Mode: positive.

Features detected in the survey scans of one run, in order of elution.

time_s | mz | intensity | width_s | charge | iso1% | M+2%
913 | 579.573 | 2.1e1 | 5 | - | - | -
913 | 113.518 | 1.8e1 | 9 | - | - | -
913 | 103.955 | 1.7e1 | 9 | - | - | -
913 | 645.613 | 1.6e1 | 6 | - | - | -
913 | 180.000 | 7.1e0 | 4 | - | - | -
914 | 145.959 | 5.8e1 | 41 | - | - | -
914 | 540.544 | 3.6e1 | 10 | - | - | -
914 | 494.476 | 3.4e1 | 13 | - | - | -
914 | 537.522 | 2.6e1 | 12 | - | - | -
914 | 662.662 | 2.6e1 | 7 | - | - | -
914 | 156.992 | 2.4e1 | 6 | - | - | -
914 | 523.499 | 2.2e1 | 6 | - | - | -
914 | 628.602 | 1.9e1 | 4 | - | - | -
914 | 215.888 | 1.8e1 | 3 | - | - | -
914 | 570.479 | 1.6e1 | 4 | - | - | -
914 | 464.411 | 1.3e1 | 6 | - | - | -
914 | 136.027 | 1.2e1 | 6 | - | - | -
914 | 111.933 | 1.1e1 | 4 | - | - | -
914 | 424.354 | 9.8e0 | 6 | - | - | -
914 | 131.533 | 9.1e0 | 6 | - | - | -
914 | 158.959 | 9.0e0 | 4 | - | - | -
914 | 223.992 | 5.5e1 | 33 | - | - | -
914 | 101.011 | 4.7e1 | 26 | - | - | -
914 | 554.575 | 3.5e1 | 7 | - | - | -
914 | 114.019 | 3.3e1 | 18 | - | - | -
914 | 582.602 | 3.1e1 | 3 | - | - | -
914 | 678.683 | 2.3e1 | 5 | - | - | -
914 | 525.520 | 2.1e1 | 6 | - | - | -
914 | 492.478 | 1.4e1 | 6 | - | - | -
915 | 568.579 | 3.7e1 | 7 | - | - | -
915 | 618.586 | 3.1e1 | 3 | - | - | -
915 | 586.541 | 2.7e1 | 7 | - | - | -
915 | 480.453 | 2.2e1 | 6 | - | - | -
915 | 125.973 | 1.3e1 | 9 | - | - | -
915 | 548.523 | 4.7e1 | 7 | - | - | -
915 | 576.551 | 4.5e1 | 6 | 1 | 50 | -
915 | 532.494 | 2.9e1 | 3 | - | - | -
915 | 602.574 | 2.6e1 | 5 | - | - | -
915 | 484.483 | 2.6e1 | 6 | - | - | -
915 | 607.597 | 2.5e1 | 4 | - | - | -
